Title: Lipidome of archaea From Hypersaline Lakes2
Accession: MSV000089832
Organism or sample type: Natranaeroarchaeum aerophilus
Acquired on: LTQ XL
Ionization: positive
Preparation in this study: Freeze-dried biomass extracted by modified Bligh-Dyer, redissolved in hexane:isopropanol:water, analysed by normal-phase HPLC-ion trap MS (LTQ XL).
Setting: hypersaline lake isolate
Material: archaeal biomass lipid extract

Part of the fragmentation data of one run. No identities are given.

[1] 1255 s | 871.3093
S (> 25 %) | 527.1569 699.3228
M (5–25 %) | 343.2090 345.1793 373.0383 401.2419 453.0385 528.1098 700.4951 717.4451 797.2671
W (≤ 5 %) | 402.1922 651.2023 665.1793 798.2394

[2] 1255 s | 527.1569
S (> 25 %) | 154.9174 172.8626 355.1086 435.2052 453.1079
M (5–25 %) | 247.0143 373.1237 509.0890

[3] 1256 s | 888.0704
S (> 25 %) | 493.1567 778.1126 871.3474
M (5–25 %) | 210.0978 299.2980 309.0497 413.4789 563.1523 599.2324 653.4182 704.1050 755.2897 804.8434 824.4710 870.2544 874.9318 884.6458 886.3071

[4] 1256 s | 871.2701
S (> 25 %) | 527.1308 699.3264
M (5–25 %) | 343.1849 345.3001 373.0813 401.2210 453.1654 717.3442 797.2548
W (≤ 5 %) | 247.0497 509.2453 651.2162 853.0449

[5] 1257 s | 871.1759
S (> 25 %) | 527.2008 699.4133
M (5–25 %) | 343.1565 345.2145 373.1740 401.2860 453.0937 573.2480 665.3594 717.3684 721.1559 797.0668
W (≤ 5 %) | 219.2245 247.1636

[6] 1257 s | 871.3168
S (> 25 %) | 527.1578 699.3619
M (5–25 %) | 247.0634 343.1021 345.3054 373.1077 401.2710 453.1544 528.1782 700.5375 717.3777 797.1841
W (≤ 5 %) | 509.1184 665.2808

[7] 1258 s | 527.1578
S (> 25 %) | 172.9397 373.0228 435.1352 452.9583
M (5–25 %) | 154.9044 247.0596 355.0927 454.0228 491.0855 509.1376
W (≤ 5 %) | 228.9331

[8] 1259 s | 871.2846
S (> 25 %) | 527.0550 699.3601
M (5–25 %) | 343.2200 345.3474 373.1757 401.3091 453.1315 528.2695 651.1996 700.5024 721.2455 797.1722 798.2408
W (≤ 5 %) | 374.2862 853.1626

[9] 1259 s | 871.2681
S (> 25 %) | 527.0749 699.4438
M (5–25 %) | 343.2896 345.2537 373.0530 401.2958 453.1436 665.3441 759.2307 797.2836
W (≤ 5 %) | 573.1003 697.4623 716.8172

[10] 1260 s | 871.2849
S (> 25 %) | 527.1318 699.3574
M (5–25 %) | 343.1771 345.2583 373.0970 401.2371 453.1280 528.2606 700.5108 717.3315 797.2365
W (≤ 5 %) | 402.1785 665.2595 718.6087 798.3832

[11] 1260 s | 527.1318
S (> 25 %) | 155.0248 172.8477 373.1255 453.0940
M (5–25 %) | 246.9732 355.1691 435.2001 454.0920 491.1200 509.1922
W (≤ 5 %) | 228.8414

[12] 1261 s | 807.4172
S (> 25 %) | 210.8994 339.0076 357.0955 373.0673 509.1145 527.0775 653.1795 654.2677 733.2336
M (5–25 %) | 337.2380 355.0740 358.1962 374.1788 435.1508 528.1048 734.2296 789.1942 790.2908

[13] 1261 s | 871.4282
S (> 25 %) | 527.1905 699.4074
M (5–25 %) | 191.2164 210.9953 343.2235 345.2745 373.1092 401.1993 453.1721 509.1938 665.2563 697.5383 717.4521 797.4894
W (≤ 5 %) | 528.2791 719.2112

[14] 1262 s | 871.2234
S (> 25 %) | 527.0867 699.4510
M (5–25 %) | 343.2471 345.0480 373.0294 401.1755 453.2053 665.1985 717.2429 721.1693 797.2507
W (≤ 5 %) | 211.0278 705.1531 759.3221 853.2924

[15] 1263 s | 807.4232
S (> 25 %) | 357.0265 373.0890 509.1573 527.1308 653.1785 654.3309 733.2120 734.2338
M (5–25 %) | 210.9542 337.2972 339.1270 355.1368 358.1666 374.0427 435.2034 528.2250 789.1944 790.2371

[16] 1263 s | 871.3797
S (> 25 %) | 527.0723
M (5–25 %) | 343.2646 345.1500 373.0030 401.2076 402.2998 453.0436 528.0941 665.1278 698.7087 699.4658 700.4169 717.3315 797.2793
W (≤ 5 %) | 247.1251 651.0644 697.4188 721.1989

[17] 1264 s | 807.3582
S (> 25 %) | 211.0205 339.1938 357.0828 373.0878 509.1408 527.1479 653.1703 654.3047 733.2471 734.3478
M (5–25 %) | 337.1568 358.1816 374.0484 435.2176 528.1672 635.0322 789.1516 790.2410

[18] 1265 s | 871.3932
S (> 25 %) | 527.0420 699.3229
M (5–25 %) | 343.1614 345.2091 373.0820 401.2743 453.0896 528.1223 665.1767 697.4645 700.4825 797.2193
W (≤ 5 %) | 247.0780 402.2138 591.2534 717.4135 721.2094 798.2344

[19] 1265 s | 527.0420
S (> 25 %) | 172.9353 373.1960 453.1208
M (5–25 %) | 155.0571 229.0191 246.9328 355.0977 435.1194 454.2443 509.1944
W (≤ 5 %) | 356.2419 491.1468

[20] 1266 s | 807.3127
S (> 25 %) | 357.2780 373.2117 435.2043 527.2542 653.2930 733.3201
M (5–25 %) | 210.9492 337.3690 338.3934 339.0562 354.8596 358.1680 436.0338 509.2027 635.0775 652.6473 654.3680 789.2740

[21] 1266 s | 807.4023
S (> 25 %) | 210.9669 339.2124 357.0270 373.0975 509.1640 527.1335 653.1943 654.2902 733.1990 734.2612
M (5–25 %) | 183.0489 337.1115 355.0692 358.2217 374.0721 435.1496 528.0193 789.2192

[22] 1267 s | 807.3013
S (> 25 %) | 357.1307 372.9820 527.0960 653.1346 733.1404
M (5–25 %) | 210.9124 337.2397 339.0579 435.3171 491.2777 509.1817 653.7348 789.2061
W (≤ 5 %) | 173.1167 183.0277 224.9335 355.1542 453.2122

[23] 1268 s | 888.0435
S (> 25 %) | 869.3276 870.3106 871.3470
M (5–25 %) | 527.0931

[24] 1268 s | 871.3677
S (> 25 %) | 527.0984
M (5–25 %) | 343.2690 345.2433 372.9979 399.2547 401.2156 453.0287 528.1203 665.1268 697.4359 698.6385 699.4360 700.4285 715.4180 717.3592 797.3004
W (≤ 5 %) | 402.1688 721.2129

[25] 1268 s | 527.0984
S (> 25 %) | 155.0151 172.9548 355.0608 373.0342 453.1966
M (5–25 %) | 229.0677 247.0775 435.2112 436.0769 454.1263 491.1385 509.0655
W (≤ 5 %) | 183.0501

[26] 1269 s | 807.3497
S (> 25 %) | 210.9129 339.0774 357.1371 373.0019 527.1127 653.1481 654.1649 733.2344 734.3107
M (5–25 %) | 196.9009 337.2184 358.2595 374.0867 435.1508 509.1102 528.1392 789.2726 790.2955

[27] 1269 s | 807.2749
S (> 25 %) | 357.0775 372.9891 527.0892 653.1694 733.2700
M (5–25 %) | 210.9054 337.2197 339.0544 355.1886 435.1055 509.2535 789.2795
W (≤ 5 %) | 172.8132 491.2940

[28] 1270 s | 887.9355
S (> 25 %) | 869.1596 870.3104
M (5–25 %) | 527.0948 591.1087

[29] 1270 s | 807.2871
S (> 25 %) | 211.0079 339.1249 357.1017 372.9768 527.0632 653.2258 654.2083 733.2271 734.1985
M (5–25 %) | 337.1812 355.0851 358.2139 374.1392 435.0677 509.0244 528.2653 789.2811 790.0983

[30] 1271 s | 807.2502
S (> 25 %) | 339.2407 357.1678 373.1008 509.0576 527.1448 653.2905 733.2778
M (5–25 %) | 182.9596 210.8987 337.1424 354.8832 435.1586 789.2147
W (≤ 5 %) | 197.0872
